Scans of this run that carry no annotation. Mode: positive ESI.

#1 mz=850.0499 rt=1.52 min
mz         norm. int.
=====================
228.9087   18
258.9698   22
320.9142   15
330.9554   16
358.9511   14
411.9538   14
449.9815   20
462.9650   20
533.7526   17
554.0108   12
563.9661   14
564.9745   15
659.7200   15
676.0161   31
695.9943   12
807.9969   100
814.8366   13
850.0551   69

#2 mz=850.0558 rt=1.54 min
mz         norm. int.
=====================
226.9986   11
228.1231   9
322.8774   6
342.7843   8
360.9440   11
433.8053   11
441.7998   8
459.7627   6
503.9652   8
543.9639   6
563.9604   8
675.9836   12
728.9064   9
748.4736   6
781.9553   6
808.0021   100
809.0077   33
850.0518   19

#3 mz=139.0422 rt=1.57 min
mz         norm. int.
=====================
95.0518    38
120.0441   20
139.0395   100

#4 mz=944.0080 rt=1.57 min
mz         norm. int.
=====================
235.0727   19
401.8647   6
416.1728   6
443.1325   13
519.7609   9
636.9863   12
708.3468   21
725.9700   7
732.6066   24
771.6910   30
834.5861   9
843.9310   5
850.4963   6
851.1957   16
861.5981   6
943.9979   100

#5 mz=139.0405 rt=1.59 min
mz         norm. int.
=====================
95.0490    17
139.0393   100

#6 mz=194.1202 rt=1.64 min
mz         norm. int.
=====================
109.9587   17
130.9760   4
135.0506   19
152.9561   12
170.9593   23
174.9945   13
176.9930   11
194.1187   100

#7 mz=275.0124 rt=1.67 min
mz         norm. int.
=====================
95.1241    18
117.0917   100
189.9937   68
192.9528   49
224.9500   79
229.9374   71
233.9905   25
253.0760   15
253.9933   58
273.1288   44

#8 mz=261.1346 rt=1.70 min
mz         norm. int.
=====================
97.9938    2
142.0507   6
179.9484   5
198.1196   10
233.9052   10
243.2995   2
244.1317   12
261.1330   100

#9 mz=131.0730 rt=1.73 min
mz         norm. int.
=====================
95.9066    15
113.9654   100
131.0712   32

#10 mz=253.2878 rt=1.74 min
mz         norm. int.
=====================
125.0724   93
152.9407   71
163.0720   100
194.9705   54
206.1342   59
207.1220   12
213.9146   61
215.8744   34
235.1130   95

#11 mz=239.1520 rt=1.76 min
mz         norm. int.
=====================
123.1198   20
125.0555   6
133.0824   33
151.0955   29
154.9952   20
239.1499   100

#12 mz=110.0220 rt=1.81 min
mz         norm. int.
=====================
89.5026    41
90.0099    39
98.5129    100
98.6361    14
110.0182   34

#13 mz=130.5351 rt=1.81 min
mz         norm. int.
=====================
98.5079    50
113.0638   100

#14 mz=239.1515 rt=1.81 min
mz         norm. int.
=====================
89.0573    47
133.0930   64
160.1060   37
177.1160   100
221.9332   46

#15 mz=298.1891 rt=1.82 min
mz         norm. int.
=====================
89.0555    18
121.0856   28
131.0718   18
147.0671   23
185.1333   19
201.1074   14
216.9099   16
235.1116   15
253.1281   100
254.1315   19
257.2477   28
275.2551   17
277.0204   23
280.1730   19
282.2615   25
298.1892   23

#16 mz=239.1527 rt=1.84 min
mz         norm. int.
=====================
89.0599    100
130.0798   12
133.0848   29
137.0838   5
195.1288   24
236.9223   21

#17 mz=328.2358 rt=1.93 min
mz         norm. int.
=====================
82.9467    14
91.0528    13
97.0295    12
131.0916   19
133.0856   26
160.9493   18
195.1197   11
247.1589   13
271.2326   15
282.8503   15
283.1720   100
284.1815   23
285.2809   12
286.2595   15
286.2770   12
292.1752   14
299.0021   12
311.0614   13

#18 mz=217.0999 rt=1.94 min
mz         norm. int.
=====================
129.1023   10
132.0823   27
144.0807   100
176.0903   20
217.0982   70

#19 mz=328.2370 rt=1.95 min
mz         norm. int.
=====================
89.0602    8
116.0683   6
133.0817   14
137.0349   5
171.8735   4
177.1114   8
221.1440   4
240.1533   4
247.1161   13
265.1632   4
267.2674   4
283.1754   100
284.1769   13
285.1795   7
285.2835   5
308.3040   7
310.1846   5

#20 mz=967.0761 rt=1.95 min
mz         norm. int.
=====================
565.9530   4
677.9930   4
789.9828   12
922.0102   100
923.0126   21
924.0240   3

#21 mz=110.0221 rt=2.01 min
mz         norm. int.
=====================
87.0002    70
99.0128    62
110.0191   100

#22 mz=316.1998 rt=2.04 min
mz         norm. int.
=====================
87.0406    25
95.0458    16
97.9699    12
131.0728   26
134.0914   19
175.0938   49
178.1159   12
216.1229   26
235.1180   10
245.1370   11
263.1511   100
264.1673   16
274.1068   13
280.1576   13
281.1578   11
283.1645   10
297.1466   10
298.1533   17

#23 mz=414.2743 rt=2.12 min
mz         norm. int.
=====================
112.0841   5
171.1017   3
176.1289   7
177.0930   4
221.1568   4
235.1009   5
238.9246   3
244.1460   4
245.0494   3
264.1798   13
308.2086   3
352.2353   3
368.1997   3
369.2204   3
371.0565   1
394.4673   1
396.1794   3
414.2706   100

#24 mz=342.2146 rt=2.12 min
mz         norm. int.
=====================
85.0191    12
103.0390   18
128.0733   14
130.0512   17
165.1342   4
195.0665   8
195.1245   13
220.9527   3
251.1473   12
280.1208   11
280.1499   20
297.1569   38
297.2016   26
298.1454   12
307.2186   18
327.1600   8
340.2002   6
342.2115   100

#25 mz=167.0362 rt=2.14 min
mz         norm. int.
=====================
79.0461    11
105.0336   13
131.1493   2
149.0220   9
149.0907   7
149.1190   40
167.0347   100

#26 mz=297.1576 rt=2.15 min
mz         norm. int.
=====================
103.0387   44
131.0616   18
136.0729   26
169.0617   18
188.1315   15
218.9963   13
233.0050   17
237.1519   28
249.1607   15
251.1406   17
253.1125   22
257.2432   17
257.2840   18
259.0244   21
263.1467   28
283.1733   33
295.1690   18
297.1563   100

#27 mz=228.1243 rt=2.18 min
mz         norm. int.
=====================
120.9755   10
123.0845   44
145.9313   100
149.0626   55
171.0961   29
182.9847   38
186.9640   39

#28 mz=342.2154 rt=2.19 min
mz         norm. int.
=====================
119.0723   7
163.0986   5
175.0923   8
191.0937   4
208.9578   4
209.0985   5
224.9937   4
251.1508   8
261.9821   4
272.0885   5
279.1386   11
279.9902   7
297.0842   5
297.1536   100
298.1625   26
324.1902   6
326.1673   5
342.2110   99

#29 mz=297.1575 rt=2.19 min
mz         norm. int.
=====================
103.0353   53
104.0446   15
133.0857   18
137.0811   18
163.0999   15
175.0993   35
177.1123   32
193.0090   16
209.1104   13
218.9908   14
239.1438   13
251.1493   34
252.1541   15
257.2449   26
270.0382   18
279.1440   31
283.1865   23
297.1577   100

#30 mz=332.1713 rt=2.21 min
mz         norm. int.
=====================
120.0799   5
179.0888   4
184.9980   6
195.1195   6
228.1221   6
275.0668   4
275.1141   5
279.1732   8
292.9740   4
330.1831   3
332.1676   100

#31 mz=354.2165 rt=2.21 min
mz         norm. int.
=====================
116.0705   12
144.0620   9
160.0979   31
177.1354   10
181.1127   12
204.1246   30
248.1502   14
280.1831   8
282.1860   9
292.1801   10
309.8031   8
310.1872   48
311.1374   8
320.1703   10
323.1921   9
326.2183   11
336.2011   21
354.2135   100

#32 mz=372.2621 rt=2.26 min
mz         norm. int.
=====================
116.0713   8
133.0871   6
160.0988   4
177.1138   3
204.1223   4
221.1374   5
248.1508   5
292.1682   3
326.2203   4
327.1509   3
327.2005   98
328.1992   8
336.2049   7
337.2046   4
354.2128   37
355.2144   7
356.2220   4
372.2582   100

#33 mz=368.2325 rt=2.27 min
mz         norm. int.
=====================
130.0528   38
130.0849   22
174.0686   18
174.1132   68
218.1409   54
262.1651   100
263.1676   15
306.1579   16
306.1911   55
307.1945   31
324.1983   56
331.3471   14
340.1976   30
350.1795   42
350.2193   20
353.1759   18
354.2099   67
368.2281   70

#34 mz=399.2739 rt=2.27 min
mz         norm. int.
=====================
116.0711   12
133.0875   8
144.0645   9
158.0840   8
160.0931   11
169.1314   10
177.1108   10
204.1253   10
219.1764   9
248.1460   23
278.1601   9
311.1638   6
315.1274   9
336.2016   23
354.2122   100
355.2229   17
364.2102   6
384.2153   10

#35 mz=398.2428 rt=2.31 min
mz         norm. int.
=====================
114.0889   11
116.0723   11
160.0947   16
161.0909   9
204.1244   54
205.1250   9
221.1682   12
248.1427   38
249.1509   13
292.1789   10
326.2151   11
336.2045   14
337.2104   10
354.2089   38
364.1906   9
370.2377   10
371.2797   11
398.2406   100

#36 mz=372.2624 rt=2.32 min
mz         norm. int.
=====================
133.0853   6
177.1122   6
327.2016   89
328.2021   13
354.2075   8
372.2597   100

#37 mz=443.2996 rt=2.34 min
mz         norm. int.
=====================
98.0607    10
116.0698   11
152.0813   10
160.0956   12
161.1143   10
198.0485   10
204.1200   18
220.1644   14
248.1490   30
278.1530   13
292.1701   14
296.0536   12
366.2199   13
378.1974   13
380.2275   13
398.2343   100
399.2474   30
401.2206   10

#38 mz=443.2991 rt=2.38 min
mz         norm. int.
=====================
116.0691   4
119.0851   3
160.0957   11
204.1229   20
248.1488   15
252.0734   6
292.1779   12
336.1991   7
360.4233   3
370.2411   11
380.2315   6
398.2380   100
399.2385   11
426.2345   3

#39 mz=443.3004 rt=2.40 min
mz         norm. int.
=====================
160.0928   6
204.1216   16
248.1505   13
264.1867   4
292.1749   18
336.2070   4
370.2383   5
380.2243   5
381.2360   5
398.2366   100
399.2455   15
428.2545   8

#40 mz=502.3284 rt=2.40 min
mz         norm. int.
=====================
93.0750    72
97.0666    62
105.0712   77
121.1056   62
125.0589   76
156.0619   48
167.0895   91
177.1163   49
195.1339   53
220.1546   61
228.1220   49
265.1927   53
363.1936   58
380.1950   55
420.0883   100
485.1808   76
486.2468   62
486.2854   59

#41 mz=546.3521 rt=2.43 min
mz         norm. int.
=====================
95.0931    5
133.0889   5
207.1138   6
224.0796   9
264.1790   9
283.1834   5
301.1828   6
308.2107   15
328.9271   6
352.2377   7
353.2391   9
408.9557   6
447.2726   7
485.3025   5
517.0097   5
519.2797   5
526.4163   6
546.3499   100

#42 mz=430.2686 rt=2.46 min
mz         norm. int.
=====================
85.0246    9
129.0508   14
133.0937   8
147.0859   8
174.1069   22
218.1386   36
219.1410   10
228.1144   8
306.1918   28
350.2128   36
385.2040   22
387.2403   7
394.2380   26
394.7554   6
395.2452   8
412.2532   100
428.2497   16
430.2630   65

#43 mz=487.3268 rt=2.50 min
mz         norm. int.
=====================
160.0960   9
204.1227   28
248.1501   21
249.1517   3
292.1731   13
293.1756   4
336.2005   20
380.2324   3
414.2668   5
424.2575   5
442.2644   100
443.2685   26
444.2765   5
472.2726   15

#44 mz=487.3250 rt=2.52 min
mz         norm. int.
=====================
160.0996   8
161.0981   3
190.1056   5
204.1244   20
220.1524   7
248.1513   27
264.1784   3
292.1808   29
336.2033   18
414.2685   7
415.2774   3
424.2526   15
442.2641   100
443.2662   23
470.2701   3
472.2768   13

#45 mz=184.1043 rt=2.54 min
mz         norm. int.
=====================
97.9704    40
109.0661   9
117.9804   11
130.0944   11
134.0390   11
135.0497   9
140.1242   8
141.9596   23
144.0399   5
151.0387   54
152.0425   17
158.0898   7
159.9669   15
175.1205   100
177.9753   8

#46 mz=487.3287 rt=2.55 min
mz         norm. int.
=====================
118.0720   25
160.1015   53
161.9871   31
175.1152   28
190.1070   30
234.1369   30
248.1426   30
250.1678   32
292.1896   38
303.1027   28
382.2475   29
442.2647   39
452.2445   26
454.2761   28
470.2635   55
472.2747   100
473.2914   60
484.6516   28

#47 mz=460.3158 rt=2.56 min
mz         norm. int.
=====================
133.0851   5
134.0912   2
177.1115   5
218.1422   1
220.0853   1
275.1319   1
279.1420   1
283.1747   1
289.0565   1
371.2247   1
415.2550   37
416.2611   6
442.2599   13
442.3269   1
443.2095   1
443.2655   2
460.3120   100

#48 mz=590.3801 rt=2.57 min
mz         norm. int.
=====================
107.0829   3
114.0945   3
146.0974   4
216.1253   4
232.1223   3
264.1753   3
267.1964   3
308.0905   3
308.2026   11
352.2365   3
387.0418   3
396.2591   8
399.2506   3
495.2399   3
505.1128   3
508.2762   3
588.7746   4
590.3762   100

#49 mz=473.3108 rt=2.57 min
mz         norm. int.
=====================
130.0866   7
174.1130   42
175.1190   7
218.1382   31
219.1429   6
262.1651   30
306.1918   14
350.2189   19
351.2214   11
394.2474   16
429.2377   4
438.2710   24
439.2725   5
454.2500   5
455.2529   7
456.2786   100
457.2818   28
458.2921   6

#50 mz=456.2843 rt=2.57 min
mz         norm. int.
=====================
147.0730   8
158.0813   10
174.1113   41
218.1385   52
262.1641   100
263.1682   18
306.1887   56
350.2209   29
351.2158   9
394.2573   7
415.2627   11
438.2765   17
441.2365   8
442.2605   18
442.2933   10
453.2000   9
454.2061   8
456.2858   62

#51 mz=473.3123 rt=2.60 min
mz         norm. int.
=====================
131.0860   7
133.0891   14
174.1131   20
177.1109   9
218.1385   39
262.1660   44
263.1671   11
306.1927   39
307.1938   12
350.2234   22
351.2282   9
394.2374   7
430.2382   13
438.2573   11
442.2458   7
456.2799   100
457.2854   20
458.2957   8

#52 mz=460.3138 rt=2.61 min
mz         norm. int.
=====================
103.0437   2
133.0872   11
177.1117   7
221.1173   1
221.1446   2
265.1633   1
307.1950   2
354.2137   1
372.2455   1
414.2654   3
415.2544   30
416.2576   8
417.2585   2
442.2639   30
443.2043   1
443.2665   11
444.2691   3
460.3127   100

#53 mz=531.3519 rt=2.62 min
mz         norm. int.
=====================
204.1225   14
220.1495   5
234.1354   5
248.1519   16
264.1804   5
292.1772   22
336.2037   23
337.2041   6
380.2258   7
458.3000   8
486.2922   100
487.2923   30
488.2977   3
516.2961   15
517.3099   4
531.3492   5

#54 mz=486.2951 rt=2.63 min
mz         norm. int.
=====================
116.0750   5
175.1027   7
189.0739   5
204.1268   15
220.1529   5
248.1489   54
249.1585   7
264.1799   11
292.1751   53
336.2017   33
337.2069   5
349.9695   5
414.2653   5
443.2607   6
452.2511   5
458.2955   23
468.2842   6
486.2899   100

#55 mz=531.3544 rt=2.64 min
mz         norm. int.
=====================
190.1084   6
204.1319   4
205.1294   4
248.1508   14
249.1547   6
278.1619   10
292.1751   20
322.1869   5
336.1997   18
366.2103   6
373.7674   4
380.2307   5
458.9401   4
486.2909   100
487.2866   30
514.2954   5
516.2995   64
517.3002   8

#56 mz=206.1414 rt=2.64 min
mz         norm. int.
=====================
96.0553    7
125.1340   9
170.1135   18
206.1407   100

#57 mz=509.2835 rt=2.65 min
mz         norm. int.
=====================
186.0783   90
188.1270   100
228.0911   83
228.1197   99
247.1281   81
268.1043   68
276.1829   84
392.2039   75
453.2539   89
456.2288   58
461.2946   84
464.2167   82
465.2310   64
467.2195   73
484.3204   58
486.2919   81
489.3400   77
507.2331   75

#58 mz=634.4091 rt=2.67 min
mz         norm. int.
=====================
81.0707    17
121.0732   19
146.1080   22
149.0956   16
174.0962   20
177.1587   16
185.1387   17
220.1389   23
291.1451   18
311.9851   24
449.2900   20
472.5779   28
485.3081   17
555.2784   16
590.3656   21
631.8112   22
632.3541   17
634.4031   100

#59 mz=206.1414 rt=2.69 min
mz         norm. int.
=====================
124.0789   9
127.0827   7
145.9312   11
170.1168   21
188.1274   4
190.0478   2
206.1383   100

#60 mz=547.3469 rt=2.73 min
mz         norm. int.
=====================
116.0726   7
160.1056   3
204.1248   11
248.1512   23
251.0323   3
292.1748   20
293.1789   3
308.2106   6
336.2036   19
337.2033   6
380.2285   15
381.2296   6
502.3225   10
512.3070   7
530.3163   100
531.3216   24
532.3247   4

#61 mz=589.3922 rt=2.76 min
mz         norm. int.
=====================
204.1250   13
218.1398   20
248.1480   15
262.1649   21
292.1758   13
306.1902   22
336.2000   18
350.2191   34
351.2146   8
380.2300   22
394.2421   28
424.2505   13
526.3181   8
544.3323   52
545.3281   15
546.3480   19
574.3391   100
575.3486   19

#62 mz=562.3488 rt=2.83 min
mz         norm. int.
=====================
86.0548    7
103.0436   6
133.0850   6
155.9282   5
158.0816   6
262.1596   5
269.1460   5
277.0838   5
341.1765   6
351.9915   5
481.4142   6
507.1369   7
517.2894   10
544.3300   19
545.3354   7
546.3410   5
547.3210   8
562.3441   100

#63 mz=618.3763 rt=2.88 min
mz         norm. int.
=====================
204.1210   7
248.1514   14
289.9499   5
292.1727   26
308.2036   5
336.2020   37
337.2136   7
352.2265   9
380.2287   28
381.2307   8
424.2530   22
468.2702   10
540.0009   11
558.0187   6
574.3376   11
590.3815   12
602.3416   6
618.3705   100

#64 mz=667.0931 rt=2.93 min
mz         norm. int.
=====================
89.0615    10
205.1054   5
243.9416   5
291.1959   6
294.1862   6
337.2097   5
395.2162   5
415.9698   6
455.9932   11
475.9925   6
613.3156   7
613.3517   10
614.3442   7
622.0300   100
623.0374   23
624.0234   9
663.3657   6
665.3870   12

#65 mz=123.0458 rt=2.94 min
mz         norm. int.
=====================
79.0547    13
105.0367   14
123.0451   100

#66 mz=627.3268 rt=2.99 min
mz         norm. int.
=====================
114.0569   4
226.0808   4
321.0895   4
321.2212   5
338.1939   3
511.7010   3
537.1865   3
545.1815   3
550.7314   4
564.7861   3
569.3259   11
570.3198   3
588.0121   3
614.2351   3
624.0258   5
624.3687   4
625.3661   8
627.3185   100

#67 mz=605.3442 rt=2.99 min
mz         norm. int.
=====================
100.0771   36
107.0496   36
133.0872   100
139.0814   31
179.1233   33
186.9991   36
235.1147   38
262.1224   33
323.1672   36
354.2213   31
364.2335   37
376.0087   33
410.9905   31
517.0178   43
567.9274   60
587.3386   37
590.8846   34
591.3585   57

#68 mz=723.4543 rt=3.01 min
mz         norm. int.
=====================
204.1239   6
248.1456   14
292.1754   30
308.2082   7
336.2049   18
350.2159   8
380.2269   24
381.2300   7
394.2411   11
424.2523   22
468.2805   13
469.2839   7
556.3373   9
676.4143   8
677.4106   7
678.4252   9
706.4199   100
707.4242   30

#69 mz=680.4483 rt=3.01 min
mz         norm. int.
=====================
89.0601    2
133.0862   7
134.0903   2
175.0959   4
177.1164   3
273.1693   4
309.1830   2
351.2444   2
380.2267   3
395.2471   2
396.2462   3
441.2671   3
530.3167   2
587.0840   2
635.3707   7
636.3896   3
662.3853   3
680.4407   100

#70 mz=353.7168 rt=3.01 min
mz         norm. int.
=====================
89.0568    86
112.0758   35
133.0896   100
142.0866   33
160.0837   47
186.1090   49
200.1431   40
202.1403   43
204.1272   61
220.1364   38
240.1288   36
248.1530   78
249.1511   35
274.1652   34
292.1720   98
308.2016   39
336.2034   95
339.2043   52

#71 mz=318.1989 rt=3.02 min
mz         norm. int.
=====================
89.0600    74
90.0616    6
91.0632    7
102.0670   9
117.0916   6
133.0850   100
136.0781   7
155.1019   6
177.1168   30
178.1035   7
193.0467   11
201.1098   10
221.1402   21
243.1514   7
277.0978   7
283.1742   9
284.0592   6
309.1935   7

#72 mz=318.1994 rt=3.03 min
mz         norm. int.
=====================
89.0611    100
102.0605   27
132.0783   21
133.0674   25
133.0896   82
134.0890   24
155.1107   38
160.0890   18
177.1102   48
190.0359   19
195.1248   20
202.0432   18
221.1379   35
234.0865   18
239.1503   26
249.0174   20
299.1748   24
301.1253   23

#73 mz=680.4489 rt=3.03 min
mz         norm. int.
=====================
133.0865   5
177.1124   16
221.1350   6
222.1382   4
230.0909   6
255.1133   4
265.1684   3
482.2913   5
525.7297   5
549.2990   5
564.7311   4
624.2273   5
635.3907   9
636.3837   4
645.2587   3
662.3979   5
678.4106   4
680.4435   100

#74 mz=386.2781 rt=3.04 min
mz         norm. int.
=====================
116.0760   11
129.0965   19
177.1141   18
186.1284   11
191.1099   14
205.1348   13
235.1713   12
239.1494   13
278.2617   11
301.2090   10
309.1886   10
349.2009   15
362.2160   11
369.2457   100
370.2466   17
370.3078   19
380.2368   13
386.2732   48

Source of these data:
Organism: Homo sapiens
MS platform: maXis
Preparation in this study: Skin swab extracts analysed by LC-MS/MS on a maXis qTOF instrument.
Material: skin swab extract
Title: skin swabs
Keywords: skin swabs, lesions
